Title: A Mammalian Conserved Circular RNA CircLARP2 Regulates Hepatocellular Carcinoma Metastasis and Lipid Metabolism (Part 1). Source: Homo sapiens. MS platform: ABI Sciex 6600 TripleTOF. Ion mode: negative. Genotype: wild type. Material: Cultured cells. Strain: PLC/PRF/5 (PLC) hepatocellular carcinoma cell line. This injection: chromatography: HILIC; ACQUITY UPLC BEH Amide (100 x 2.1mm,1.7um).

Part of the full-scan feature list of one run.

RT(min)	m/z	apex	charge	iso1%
1.47	329.230	9.7e2	-	-
1.47	239.126	9.0e2	-	-
1.48	438.025	3.9e3	-	-
1.48	62.986	1.1e3	-	-
1.49	116.045	1.5e3	-	-
1.50	248.972	2.9e3	-	-
1.50	287.143	1.8e3	-	-
1.50	370.273	1.4e3	-	-
1.50	221.081	1.1e3	-	-
1.52	221.085	1.1e3	-	-
1.53	334.058	2.0e3	-	-
1.53	253.068	1.3e3	-	-
1.53	214.032	1.2e3	-	-
1.54	187.134	1.2e3	-	-
1.55	116.043	2.5e3	-	-
1.55	391.004	1.5e3	-	-
1.55	241.071	1.2e3	-	-
1.55	118.030	1.0e3	-	-
1.56	134.894	3.2e3	-	-
1.56	770.574	1.1e3	-	-
1.57	818.597	1.6e3	-	-
1.57	71.050	1.2e3	-	-
1.57	200.015	8.5e2	-	-
1.58	265.146	1.9e3	-	-
1.58	137.024	1.3e3	-	-
1.58	139.076	1.2e3	-	-
1.58	99.008	1.0e3	-	-
1.58	213.185	9.9e2	-	-
1.58	166.014	9.2e2	-	-
1.60	297.087	2.8e3	-	-
1.60	89.024	1.8e3	-	-
1.60	183.003	1.4e3	-	-
1.60	220.147	1.4e3	-	-
1.60	197.042	1.2e3	-	-
1.61	135.045	5.5e3	-	-
1.61	172.993	1.9e3	-	-
1.61	88.004	9.0e2	-	-
1.62	356.102	3.8e3	-	-
1.62	433.267	1.6e3	-	-
1.62	187.132	1.0e3	-	-
1.63	166.051	5.7e3	-	-
1.63	183.066	3.6e3	1	16
1.63	146.024	2.1e3	-	-
1.63	356.047	2.0e3	1	29
1.63	435.285	1.6e3	1	33
1.63	170.996	9.6e2	-	-
1.63	145.050	8.9e2	-	-
1.64	138.019	2.7e3	-	-
1.64	356.052	2.2e3	-	-
1.64	239.130	1.1e3	-	-
1.64	378.082	9.8e2	1	41
1.64	158.128	8.5e2	-	-
1.65	138.056	2.7e3	-	-
1.65	370.278	2.0e3	1	29
1.65	107.037	9.7e2	-	-
1.65	137.027	8.5e2	-	-
1.66	255.231	4.2e3	-	-
1.66	433.273	1.4e3	1	34
1.66	241.070	1.2e3	-	-
1.66	329.234	1.2e3	-	-
1.67	283.263	2.1e3	-	-
1.67	111.020	2.1e3	-	-
1.69	157.088	1.7e3	-	-
1.69	220.149	1.2e3	1	26
1.69	211.035	9.3e2	-	-
1.69	378.086	8.6e2	-	-
1.70	159.066	3.5e3	-	-
1.70	408.259	2.9e3	-	-
1.70	357.117	2.3e3	-	-
1.70	152.035	1.4e3	-	-
1.70	254.080	1.1e3	-	-
1.70	172.142	9.4e2	-	-
1.71	122.975	2.1e3	-	-
1.71	219.174	1.4e3	-	-
1.71	118.029	1.2e3	-	-
1.71	136.043	1.0e3	-	-
1.71	164.038	9.8e2	-	-
1.72	149.024	3.1e3	-	-
1.72	248.972	2.9e3	-	-
1.72	328.232	1.9e3	-	-
1.72	342.247	1.8e3	-	-
1.73	255.233	3.5e3	-	-
1.73	185.155	2.7e3	-	-
1.73	816.570	1.1e3	-	-
1.73	187.016	9.6e2	-	-
1.73	239.125	9.6e2	-	-
1.73	87.009	9.4e2	-	-
1.73	214.031	9.2e2	-	-
1.73	217.001	8.7e2	-	-
1.74	143.107	3.8e3	-	-
1.74	265.146	1.6e3	-	-
1.75	747.517	2.1e3	-	-
1.76	196.013	1.1e3	-	-
1.76	358.239	9.0e2	-	-
1.78	151.060	1.4e3	-	-
1.78	408.264	2.1e3	-	-
1.78	770.569	1.8e3	-	-
1.79	147.031	1.9e3	-	-
1.80	301.159	1.3e3	-	-
1.80	886.552	1.2e3	1	89
1.80	183.008	1.1e3	-	-
1.83	130.066	4.7e3	-	-
1.83	342.246	9.8e2	-	-
1.83	288.142	8.6e2	-	-
1.83	748.527	1.5e3	-	-
1.83	883.532	1.4e3	-	-
1.83	791.569	1.1e3	-	-
1.84	747.519	1.6e3	-	-
1.84	717.526	1.5e3	-	-
1.84	666.060	9.0e2	-	-
1.86	146.024	1.6e3	-	-
1.86	792.548	9.7e2	-	-
1.87	114.936	2.1e3	-	-
1.87	447.133	1.3e3	-	-
1.87	264.155	9.0e2	-	-
1.88	122.061	2.1e3	-	-
1.88	192.047	1.9e3	-	-
1.88	766.538	1.5e3	-	-
1.88	250.143	1.3e3	-	-
1.88	435.290	1.2e3	-	-
1.88	218.068	1.0e3	-	-
1.88	768.554	9.7e2	-	-
1.88	164.036	8.5e2	-	-
1.89	152.035	1.3e3	-	-
1.89	366.125	1.2e3	-	-
1.89	451.283	1.1e3	-	-
1.89	187.134	9.7e2	-	-
1.90	688.550	9.3e2	1	41
1.91	63.962	2.8e3	-	-
1.91	218.065	1.1e3	-	-
1.91	264.159	1.0e3	-	-
1.93	159.064	4.3e3	1	12
1.93	746.514	1.9e3	-	-
1.93	171.056	1.4e3	-	-
1.96	771.572	1.9e3	-	-
1.96	120.045	8.6e2	-	-
1.99	844.609	2.9e3	-	-
1.99	185.154	1.6e3	1	18
2.00	179.035	3.6e3	-	-
2.00	764.526	1.3e3	-	-
2.00	748.537	1.0e3	-	-
2.00	217.003	8.9e2	-	-
2.01	821.569	1.6e3	-	-
2.01	107.050	1.4e3	-	-
2.01	804.578	1.1e3	-	-
2.01	219.175	1.1e3	-	-
2.02	885.551	2.6e3	-	-
2.02	233.152	1.8e3	-	-
2.02	427.298	1.7e3	-	-
2.02	817.582	1.3e3	-	-
2.02	137.024	1.0e3	-	-
2.03	423.254	1.2e3	1	34
2.03	413.282	1.1e3	-	-
2.03	768.553	9.9e2	1	52
2.05	844.609	2.9e3	-	-
2.05	399.268	1.7e3	1	33
2.05	883.535	1.7e3	-	-
2.05	793.536	9.4e2	-	-
2.06	203.032	2.1e3	-	-
2.06	766.528	1.4e3	-	-
2.06	822.565	8.6e2	-	-
2.07	171.059	1.2e3	-	-
2.07	289.105	1.2e3	-	-
2.08	717.528	3.2e3	1	33
2.08	77.039	2.7e3	-	-
2.08	884.539	1.2e3	-	-
2.08	700.527	9.3e2	1	48
2.09	173.118	2.6e3	-	-
2.09	386.254	1.6e3	-	-
2.09	764.539	1.4e3	-	-
2.09	880.604	9.0e2	1	60
2.11	790.559	5.1e3	1	46
2.11	265.048	1.7e3	1	30
2.11	886.554	1.4e3	-	-
2.11	730.546	1.3e3	1	46
2.11	887.571	1.1e3	-	-
2.11	351.263	9.8e2	1	28
2.11	748.526	8.5e2	1	42
2.12	385.252	6.6e3	1	24
2.12	94.980	2.2e3	-	-
2.12	250.142	1.2e3	-	-
2.12	351.266	8.7e2	1	31
2.13	244.137	1.3e3	1	23
2.13	371.239	1.1e3	1	29
2.14	340.284	1.4e3	-	-
2.14	688.494	1.1e3	1	38
2.14	887.562	1.1e3	-	-
2.14	234.062	9.0e2	-	-
2.16	435.287	1.6e3	-	-
2.16	447.121	8.8e2	1	36
2.16	367.113	8.5e2	-	-
2.17	366.120	2.1e3	-	-
2.17	228.159	1.2e3	-	-
2.18	76.970	3.0e3	-	-
2.18	450.095	2.3e3	-	-
2.19	87.009	4.0e3	-	-
2.19	821.578	9.1e2	-	-
2.19	436.289	8.5e2	-	-
2.20	409.272	1.7e3	1	26
2.20	288.143	1.6e3	-	-
2.20	250.145	1.1e3	-	-
2.20	145.048	9.5e2	-	-
2.20	250.055	8.8e2	-	-
2.22	418.070	2.8e3	-	-
2.22	415.096	1.7e3	1	29
2.22	355.073	9.3e2	-	-
2.22	730.549	8.5e2	1	61
2.23	391.054	1.1e3	-	-
2.23	884.540	9.3e2	-	-
2.24	366.118	2.1e3	1	38
2.24	233.155	1.7e3	-	-
2.28	411.267	1.1e3	-	-
2.29	506.324	2.2e3	1	28
2.29	217.004	1.3e3	-	-
2.29	399.266	1.3e3	-	-
2.29	861.551	1.2e3	-	-
2.29	225.113	1.1e3	-	-
2.29	688.542	1.0e3	-	-
2.30	848.583	1.6e3	-	-
2.30	876.615	9.6e2	1	50
2.32	824.581	1.4e3	1	44
2.32	284.224	9.2e2	-	-
2.33	773.534	2.6e3	-	-
2.33	580.360	1.9e3	-	-
2.33	850.597	1.8e3	1	59
2.33	852.609	1.2e3	1	58
2.33	890.593	1.1e3	1	58
2.33	315.180	8.9e2	-	-
2.34	776.560	2.7e3	1	46
2.34	864.573	2.0e3	1	55
2.34	866.594	1.6e3	-	-
2.34	826.598	1.4e3	1	49
2.34	292.070	1.3e3	-	-
2.34	868.604	9.9e2	1	54
2.35	840.576	2.2e3	1	48
2.35	752.557	1.7e3	-	-
2.35	754.574	1.4e3	1	49
2.35	833.519	8.9e2	1	60
2.37	768.552	6.0e3	1	34
2.37	750.544	3.4e3	1	42
2.37	802.591	2.8e3	1	50
2.37	760.530	1.2e3	-	-
2.37	831.490	1.1e3	1	80
2.37	436.281	1.1e3	-	-
2.37	784.587	9.9e2	1	60
2.37	311.159	9.8e2	-	-
2.38	728.552	3.5e3	-	-
2.38	842.597	3.4e3	1	55
2.38	847.590	2.8e3	-	-
2.38	256.093	2.3e3	-	-
2.38	720.499	2.1e3	-	-
2.38	859.533	9.5e2	1	57
2.39	756.560	3.0e3	1	37
2.39	830.590	2.1e3	1	62
2.39	758.570	2.0e3	-	-
2.39	233.158	1.4e3	-	-
2.39	754.541	1.3e3	-	-
2.39	796.550	1.3e3	1	41
2.39	757.556	1.1e3	-	-
2.40	794.547	4.5e3	-	-
2.40	788.536	4.4e3	1	50
2.40	131.070	1.4e3	-	-
2.40	185.154	1.4e3	-	-
2.40	760.519	1.1e3	-	-
2.40	524.277	1.1e3	1	35
2.40	509.288	1.0e3	1	28
2.42	804.581	5.5e3	1	48
2.42	821.573	5.3e3	1	42
2.42	726.541	2.6e3	1	53
2.42	699.496	2.0e3	-	-
2.42	415.262	1.8e3	1	24
2.42	664.421	1.8e3	1	36
2.42	673.483	1.6e3	-	-
2.42	281.249	1.2e3	-	-
2.42	634.407	1.1e3	-	-
2.42	732.501	1.0e3	-	-
2.43	730.546	6.3e3	1	42
2.43	301.158	5.5e3	1	19
2.43	738.507	4.3e3	1	47
2.43	700.531	4.2e3	1	42
2.43	793.550	3.4e3	-	-
2.43	698.507	1.7e3	-	-
2.43	478.293	1.2e3	1	31
2.43	779.557	8.8e2	-	-
2.44	762.526	4.4e3	1	42
2.44	740.523	3.7e3	1	39
2.44	776.573	3.7e3	-	-
2.44	793.536	3.0e3	-	-
2.44	166.056	1.9e3	-	-
2.44	267.171	1.6e3	-	-
2.44	672.497	1.5e3	-	-
2.44	671.462	1.5e3	-	-
2.44	736.497	1.2e3	-	-
2.44	183.137	1.1e3	-	-
2.44	674.508	1.1e3	-	-
2.45	147.045	3.9e3	-	-
2.45	168.067	1.7e3	-	-
2.45	554.347	1.1e3	1	38
2.45	250.144	9.4e2	-	-
2.46	690.507	5.9e3	1	47
2.46	155.064	9.9e2	-	-
2.46	315.088	9.1e2	1	29
2.48	714.508	5.9e3	1	46
2.48	480.307	1.6e3	1	25
2.49	688.492	4.7e3	1	42
2.49	662.474	2.1e3	1	31
2.49	737.513	9.8e2	-	-
2.50	287.137	3.0e3	-	-
2.50	214.144	8.8e2	-	-
2.53	61.018	3.8e3	-	-
2.53	128.010	2.5e3	-	-
2.54	146.966	1.9e3	-	-
2.54	450.094	9.0e2	-	-
2.55	418.068	4.9e3	-	-
2.55	119.050	1.4e3	-	-
2.56	289.103	2.4e3	1	24
2.56	333.091	2.3e3	1	20
2.56	391.050	1.6e3	-	-
2.56	355.071	8.9e2	-	-
2.57	415.092	1.6e3	1	20
2.59	577.158	1.0e3	-	-
2.60	107.036	8.8e2	-	-
2.61	152.035	1.4e3	-	-
2.62	141.017	5.3e3	-	-
2.62	306.059	2.5e3	-	-
2.62	111.020	1.7e3	-	-
2.62	708.449	1.3e3	1	29
2.62	347.047	9.8e2	-	-
2.64	217.002	1.7e3	-	-
2.64	634.411	9.2e2	1	47
2.65	200.056	2.6e3	1	9
2.65	325.065	1.2e3	1	20
2.66	267.171	1.1e3	-	-
2.68	761.578	1.9e3	-	-
2.68	234.098	1.6e3	-	-
2.68	119.947	8.6e2	-	-
2.70	125.899	9.7e2	-	-
2.70	197.806	9.2e2	-	-
2.70	195.811	8.6e2	-	-
2.71	342.128	1.0e3	-	-
2.71	183.137	8.6e2	-	-
2.73	311.159	2.7e3	-	-
2.73	268.800	1.9e3	-	-
2.73	509.288	1.3e3	-	-
2.73	266.803	1.2e3	-	-
2.73	351.134	9.1e2	-	-
2.74	321.093	6.8e3	1	20
2.74	112.051	3.5e3	-	-
2.74	270.797	1.8e3	-	-
2.74	518.141	1.8e3	-	-
2.74	415.260	1.7e3	-	-
2.76	266.088	5.5e3	1	21
2.76	270.073	5.2e3	-	-
2.76	333.094	2.7e3	-	-
2.76	326.109	2.4e3	-	-
2.76	272.069	2.2e3	-	-
2.76	287.139	2.0e3	-	-
2.76	364.106	1.8e3	-	-
2.76	394.118	1.2e3	-	-
2.76	160.842	1.2e3	-	-
2.76	289.098	1.0e3	-	-
2.76	253.151	9.9e2	-	-
2.77	688.549	3.2e3	-	-
2.77	329.188	2.4e3	1	33
2.77	552.271	1.7e3	-	-
2.77	493.107	1.6e3	-	-
2.77	328.120	1.0e3	-	-
2.77	132.867	8.6e2	-	-
2.78	395.138	5.7e3	-	-
2.78	315.087	2.8e3	-	-
2.78	245.094	2.7e3	-	-
2.78	135.050	2.6e3	-	-
2.78	213.018	2.1e3	-	-
2.78	226.144	1.5e3	-	-
2.78	322.098	1.3e3	-	-
2.78	493.115	1.1e3	-	-
2.78	440.137	1.0e3	-	-
2.78	215.016	9.2e2	-	-
2.79	237.094	3.9e3	-	-
2.79	122.976	2.1e3	-	-
2.79	555.273	1.8e3	-	-
2.79	226.033	1.5e3	-	-
2.79	323.090	1.3e3	-	-
2.79	183.139	1.0e3	-	-
2.80	211.109	5.3e3	1	15
2.80	244.095	2.4e3	-	-
2.80	317.147	1.6e3	-	-
2.80	328.058	1.4e3	-	-
2.80	217.042	1.1e3	-	-
2.80	132.900	1.1e3	-	-
2.80	438.143	1.0e3	-	-
2.81	452.118	3.5e3	1	29
2.81	355.070	3.0e3	-	-
2.81	500.103	2.4e3	-	-
2.81	197.091	2.2e3	-	-
2.81	317.150	1.6e3	-	-
2.81	150.058	1.5e3	-	-
2.81	130.084	1.1e3	-	-
2.81	373.103	1.1e3	-	-
2.81	464.316	8.5e2	-	-
